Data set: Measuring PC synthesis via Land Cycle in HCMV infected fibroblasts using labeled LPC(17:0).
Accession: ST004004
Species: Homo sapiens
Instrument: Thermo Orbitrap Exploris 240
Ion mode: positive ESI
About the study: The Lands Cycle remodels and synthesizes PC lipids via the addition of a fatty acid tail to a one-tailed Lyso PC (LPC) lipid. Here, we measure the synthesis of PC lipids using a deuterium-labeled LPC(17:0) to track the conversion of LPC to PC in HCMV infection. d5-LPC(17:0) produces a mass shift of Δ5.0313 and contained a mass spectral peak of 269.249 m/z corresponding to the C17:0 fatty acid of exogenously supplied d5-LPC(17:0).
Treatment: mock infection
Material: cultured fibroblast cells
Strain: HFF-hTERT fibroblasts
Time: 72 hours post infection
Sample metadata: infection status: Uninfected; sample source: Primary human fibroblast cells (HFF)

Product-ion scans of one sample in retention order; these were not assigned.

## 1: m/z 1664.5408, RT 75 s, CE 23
158.069  63 | 174.580  61 | 202.089  100 | 203.071  65
344.005  67 | 344.808  60 | 487.569  61 | 515.120  67
814.988  63 | 1181.837  64

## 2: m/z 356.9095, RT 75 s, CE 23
64.086  61 | 188.001  62 | 232.999  70 | 287.008  100

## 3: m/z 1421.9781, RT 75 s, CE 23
213.218  13 | 226.035  14 | 292.820  13 | 683.874  14
911.954  13 | 922.321  14 | 1123.838  13 | 1258.310  16
1273.190  13 | 1421.978  100

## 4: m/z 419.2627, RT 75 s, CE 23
51.208  79 | 52.310  100 | 59.752  95 | 61.760  79
79.969  76 | 88.593  82 | 107.116  91 | 137.813  75
140.801  77 | 414.635  82

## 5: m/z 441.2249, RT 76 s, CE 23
155.820  4 | 330.238  4 | 441.224  100

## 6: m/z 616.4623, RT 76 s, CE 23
173.154  99 | 203.981  90 | 387.428  93 | 467.540  100
475.761  91 | 501.796  97

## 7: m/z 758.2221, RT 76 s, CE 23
221.085  14 | 225.043  13 | 239.095  23 | 281.051  23
299.062  100 | 355.070  34 | 359.029  36 | 415.036  43
429.089  57 | 503.107  57

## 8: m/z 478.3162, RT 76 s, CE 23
65.935  92 | 108.081  94 | 186.114  95 | 194.126  88
194.903  92 | 300.087  100

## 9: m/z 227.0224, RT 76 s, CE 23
54.531  17 | 59.571  18 | 71.700  17 | 73.326  18
74.925  23 | 82.518  17 | 118.624  16 | 148.426  16
203.085  100 | 218.292  17

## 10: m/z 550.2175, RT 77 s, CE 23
132.988  89 | 225.214  98 | 287.181  91 | 308.920  100

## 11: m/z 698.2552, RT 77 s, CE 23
88.978  48 | 104.102  38 | 171.888  34 | 219.961  38
221.084  70 | 239.095  100 | 295.103  100 | 308.844  37
369.123  95 | 482.102  38

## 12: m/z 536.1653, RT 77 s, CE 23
84.045  21 | 169.813  19 | 173.018  21 | 281.051  53
299.062  100 | 359.029  21 | 397.817  24 | 415.037  48
455.661  21 | 503.105  44
